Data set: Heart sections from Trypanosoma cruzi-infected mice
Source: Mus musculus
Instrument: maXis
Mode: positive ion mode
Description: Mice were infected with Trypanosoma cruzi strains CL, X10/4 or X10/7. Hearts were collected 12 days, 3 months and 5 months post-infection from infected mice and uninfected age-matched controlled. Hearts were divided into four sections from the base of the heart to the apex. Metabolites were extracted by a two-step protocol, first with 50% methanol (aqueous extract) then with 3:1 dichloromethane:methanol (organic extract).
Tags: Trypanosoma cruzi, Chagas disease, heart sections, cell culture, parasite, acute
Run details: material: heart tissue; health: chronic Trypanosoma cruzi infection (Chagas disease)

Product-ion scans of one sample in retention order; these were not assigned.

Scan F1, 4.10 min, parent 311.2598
[79.0566 [999] / 81.0722 [867] / 93.0717 [505] / 95.0862 [379] / 121.1022 [356] / 83.0494 [286] / 135.1199 [269] / 279.2318 [268] / 81.0350 [263] / 91.0577 [253] / 153.1293 [245] / 117.0723 [236] / 97.0670 [215] / 83.0875 [214] / 105.0446 [189] / 95.0529 [179] / 151.1149 [179] / 183.1402 [176] / 96.0906 [171] / 277.2179 [170] / 107.0877 [165] / 251.2385 [138]]

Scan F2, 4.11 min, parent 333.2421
[333.2391 [999] / 140.9859 [400] / 131.0027 [319] / 149.0114 [274] / 146.9961 [224] / 169.0151 [174] / 167.0046 [166] / 117.0759 [164] / 174.9931 [159] / 121.0589 [145] / 157.0164 [145] / 154.9991 [143] / 331.2289 [143] / 161.0137 [124] / 212.9881 [112] / 153.9916 [107] / 129.0678 [100] / 145.0142 [100] / 128.9849 [97] / 151.9872 [97] / 137.0702 [95] / 212.0406 [95]]

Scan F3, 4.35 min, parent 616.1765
[498.1502 [999] / 557.1663 [539] / 497.1427 [401] / 616.1763 [345] / 499.1503 [265] / 558.1701 [143] / 483.1272 [96] / 500.1542 [75] / 496.1568 [65] / 184.0739 [61] / 559.1738 [58] / 481.1287 [41] / 468.1062 [39] / 484.1414 [37] / 87.0472 [35] / 556.1757 [35] / 470.1119 [33]]

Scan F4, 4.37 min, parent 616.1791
[498.1505 [999] / 616.1796 [734] / 557.1633 [702] / 499.1529 [354] / 497.1401 [206] / 558.1675 [195] / 483.1315 [145] / 496.1529 [93] / 614.1839 [72] / 559.1675 [64] / 500.1606 [58] / 555.1711 [44] / 482.1227 [36] / 184.0732 [33] / 601.1520 [32] / 484.1255 [32] / 162.0229 [31]]

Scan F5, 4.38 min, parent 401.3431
[95.0872 [999] / 81.0721 [942] / 175.1092 [428] / 91.0563 [314] / 79.0586 [311] / 96.0848 [269] / 93.0713 [239] / 105.0701 [239] / 123.1212 [215] / 157.1036 [215] / 177.1277 [203] / 159.1191 [200] / 131.0887 [191] / 105.0471 [185] / 109.1028 [185] / 383.3251 [174] / 83.0874 [170] / 135.1222 [168] / 119.0822 [165] / 135.0805 [165] / 384.3347 [165] / 129.0654 [153]]

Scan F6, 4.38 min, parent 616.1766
[498.1494 [999] / 557.1638 [626] / 616.1799 [597] / 497.1448 [474] / 499.1533 [263] / 558.1677 [222] / 483.1317 [103] / 559.1681 [59] / 495.1474 [58] / 496.1605 [54] / 614.1848 [46] / 481.1370 [44] / 500.1576 [41] / 555.1699 [37] / 484.1313 [36]]

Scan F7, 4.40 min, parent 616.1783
[498.1507 [999] / 616.1793 [630] / 557.1637 [523] / 497.1450 [385] / 499.1529 [359] / 558.1677 [296] / 483.1353 [133] / 484.1320 [83] / 500.1537 [54] / 496.1581 [39] / 468.0926 [37] / 614.1837 [37] / 555.1714 [34] / 495.1529 [31]]

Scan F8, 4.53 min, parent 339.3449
[83.0867 [999] / 81.0721 [891] / 100.0785 [716] / 97.1023 [458] / 321.3152 [443] / 303.3074 [422] / 339.3413 [396] / 107.0859 [381] / 95.0863 [376] / 123.1177 [371] / 163.1480 [312] / 142.1257 [291] / 93.0706 [286] / 88.0754 [273] / 296.3349 [247] / 80.0610 [245] / 86.0625 [237] / 79.0561 [229] / 128.1062 [214] / 156.1388 [198] / 111.0853 [191] / 83.0501 [188]]

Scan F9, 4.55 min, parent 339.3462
[83.0877 [999] / 81.0707 [591] / 321.3206 [567] / 93.0701 [495] / 79.0534 [484] / 339.3511 [449] / 149.1363 [408] / 97.0662 [353] / 107.0869 [353] / 86.0630 [323] / 135.1185 [320] / 95.0864 [285] / 163.1489 [241] / 303.3044 [214] / 121.1041 [197] / 105.0731 [194] / 97.1001 [183] / 142.1244 [183] / 114.0922 [167] / 86.0980 [156] / 100.0755 [151] / 111.0854 [148]]

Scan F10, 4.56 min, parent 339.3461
[83.0860 [999] / 81.0717 [909] / 321.3199 [677] / 121.1047 [551] / 95.0856 [538] / 97.1029 [426] / 93.0713 [421] / 107.0880 [399] / 193.1959 [305] / 79.0570 [282] / 123.1181 [282] / 86.0648 [215] / 296.3346 [211] / 84.0790 [206] / 320.3264 [206] / 143.0058 [175] / 100.0743 [170] / 159.0132 [166] / 114.1288 [161] / 274.9587 [161] / 295.2810 [161] / 105.0460 [157]]

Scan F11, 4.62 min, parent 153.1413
[153.1400 [999] / 111.0934 [130] / 110.0657 [103] / 125.1060 [55] / 102.9517 [50]]

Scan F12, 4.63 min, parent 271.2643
[271.2639 [999] / 81.0707 [272] / 83.0890 [123] / 148.0825 [115] / 78.0107 [99] / 101.0601 [99] / 85.0661 [93] / 97.0661 [80] / 80.0580 [74] / 177.1638 [71] / 97.1016 [69] / 79.0542 [67] / 135.1173 [65] / 151.0894 [65] / 117.0927 [63] / 125.1346 [63] / 147.0874 [54] / 87.0429 [50] / 160.0905 [48] / 139.1101 [35] / 160.0031 [24]]

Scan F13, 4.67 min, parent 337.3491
[88.0774 [999] / 95.0862 [427] / 131.0023 [309] / 81.0704 [245] / 125.0998 [232] / 84.0831 [213] / 109.1126 [209] / 135.1212 [204] / 112.9687 [200] / 91.0584 [195] / 310.8585 [195] / 107.0495 [191] / 141.0213 [186] / 169.0370 [182] / 215.0283 [177] / 168.0061 [173] / 126.0982 [168] / 321.3173 [164] / 79.0542 [159] / 136.1180 [154] / 144.9736 [154] / 189.0117 [154]]

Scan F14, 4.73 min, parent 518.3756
[249.0680 [999] / 361.1923 [827] / 305.1297 [560] / 417.2560 [380] / 173.0357 [195] / 362.1972 [192] / 473.3160 [156] / 250.0694 [144] / 306.1342 [138] / 147.1170 [111] / 418.2595 [90] / 184.0721 [67] / 91.0544 [54] / 198.9911 [52] / 229.0030 [48] / 363.2062 [45] / 148.1214 [40] / 213.0130 [35] / 474.3219 [34] / 247.0106 [32] / 180.9852 [31]]

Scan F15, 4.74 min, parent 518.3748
[249.0685 [999] / 361.1938 [717] / 305.1310 [615] / 417.2575 [391] / 173.0366 [223] / 473.3198 [169] / 306.1353 [133] / 147.1180 [127] / 362.1967 [99] / 250.0712 [81] / 418.2565 [47] / 247.0114 [45] / 124.9969 [43] / 91.0558 [38] / 148.1217 [34] / 264.2680 [32]]

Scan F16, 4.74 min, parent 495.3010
[495.2990 [999] / 184.0766 [84] / 151.0075 [64] / 125.0011 [63] / 104.1065 [53] / 363.2036 [49] / 113.1231 [48] / 113.0987 [41] / 445.4037 [41] / 97.0646 [40] / 86.0936 [38] / 161.1365 [38] / 155.0349 [37] / 82.0760 [36] / 117.0717 [35] / 166.9810 [34] / 98.9833 [33] / 116.9770 [33] / 451.7676 [33] / 306.1361 [32] / 307.1480 [32] / 307.9537 [32]]

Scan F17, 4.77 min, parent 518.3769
[249.0700 [999] / 305.1329 [539] / 361.1902 [478] / 213.0081 [317] / 173.0363 [244] / 184.0740 [214] / 417.2557 [197] / 197.0110 [163] / 229.0052 [149] / 473.3221 [149] / 125.0025 [110] / 198.0103 [110] / 362.1898 [96] / 147.1202 [95] / 515.3936 [93] / 216.9967 [90] / 163.0795 [80] / 86.0994 [78] / 502.3461 [76] / 154.9990 [75] / 184.1886 [75] / 250.0733 [75]]

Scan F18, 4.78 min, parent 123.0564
[123.0563 [999] / 80.0510 [687] / 96.0454 [160] / 78.0352 [62] / 83.0610 [25] / 81.0545 [23] / 106.0300 [23] / 107.0634 [21]]

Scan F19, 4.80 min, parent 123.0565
[123.0566 [999] / 80.0512 [608] / 96.0450 [177] / 78.0347 [63] / 106.0300 [40] / 83.0637 [32] / 79.0498 [23] / 95.0635 [22] / 105.0468 [20]]

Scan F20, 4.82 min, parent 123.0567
[123.0565 [999] / 80.0513 [679] / 96.0464 [111] / 78.0353 [80] / 83.0616 [49] / 81.0533 [46] / 106.0323 [23]]

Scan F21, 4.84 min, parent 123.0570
[123.0569 [999] / 80.0511 [565] / 96.0460 [112] / 78.0363 [78] / 83.0614 [20] / 81.0523 [18] / 106.0335 [17]]

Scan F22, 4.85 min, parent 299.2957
[299.2939 [999] / 81.0698 [561] / 95.0208 [230] / 215.2124 [193] / 85.1023 [166] / 117.0910 [161] / 130.0531 [161] / 159.1065 [161] / 164.1442 [161] / 108.0924 [152] / 121.1091 [152] / 209.9490 [152] / 182.0980 [147] / 134.9983 [143] / 214.8834 [134] / 160.1099 [129] / 228.0821 [129] / 77.0397 [124] / 111.0800 [120] / 168.0797 [120] / 156.9966 [110] / 170.0386 [106]]

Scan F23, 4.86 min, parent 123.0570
[123.0571 [999] / 80.0510 [661] / 78.0358 [73] / 96.0462 [71] / 83.0620 [49]]

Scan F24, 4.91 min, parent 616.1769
[498.1518 [999] / 616.1776 [746] / 557.1641 [656] / 558.1675 [422] / 497.1407 [384] / 499.1541 [316] / 483.1269 [130] / 555.1659 [82] / 500.1471 [62] / 556.1807 [59] / 614.1837 [59] / 559.1662 [57] / 484.1374 [56] / 496.1530 [50] / 501.1531 [48] / 560.1575 [45] / 469.1162 [39] / 495.1359 [35] / 97.0652 [31] / 447.3073 [31]]

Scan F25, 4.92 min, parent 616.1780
[498.1489 [999] / 557.1640 [879] / 616.1718 [532] / 497.1402 [402] / 499.1540 [340] / 558.1693 [226] / 483.1318 [80] / 79.0553 [60] / 500.1507 [56] / 496.1531 [42] / 559.1609 [38] / 557.1146 [36] / 484.1350 [36] / 87.0460 [34] / 555.1746 [34] / 558.0954 [34] / 471.1297 [34] / 313.2029 [33] / 510.4672 [33] / 509.1066 [32] / 544.1541 [32]]

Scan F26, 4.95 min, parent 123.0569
[123.0573 [999] / 80.0513 [657] / 96.0457 [153] / 78.0349 [66] / 105.0472 [28] / 83.0628 [27] / 107.0645 [24]]

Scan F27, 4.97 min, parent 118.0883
[94.9454 [999] / 118.0871 [900] / 93.9556 [167] / 100.1146 [153] / 96.9393 [54]]

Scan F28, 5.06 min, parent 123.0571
[123.0565 [999] / 80.0515 [666] / 96.0457 [175] / 78.0350 [65] / 83.0617 [42] / 106.0321 [24]]

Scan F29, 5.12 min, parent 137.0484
[137.0468 [999] / 119.0375 [273] / 94.0422 [215] / 110.0325 [206] / 112.9542 [184] / 109.0527 [176] / 82.0434 [156] / 106.0480 [128] / 91.9684 [114] / 111.0300 [84] / 115.9662 [81] / 94.9454 [50] / 92.0118 [31]]

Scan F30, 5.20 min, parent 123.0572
[123.0569 [999] / 80.0514 [657] / 96.0467 [121] / 78.0353 [61] / 83.0618 [44] / 81.0543 [39]]
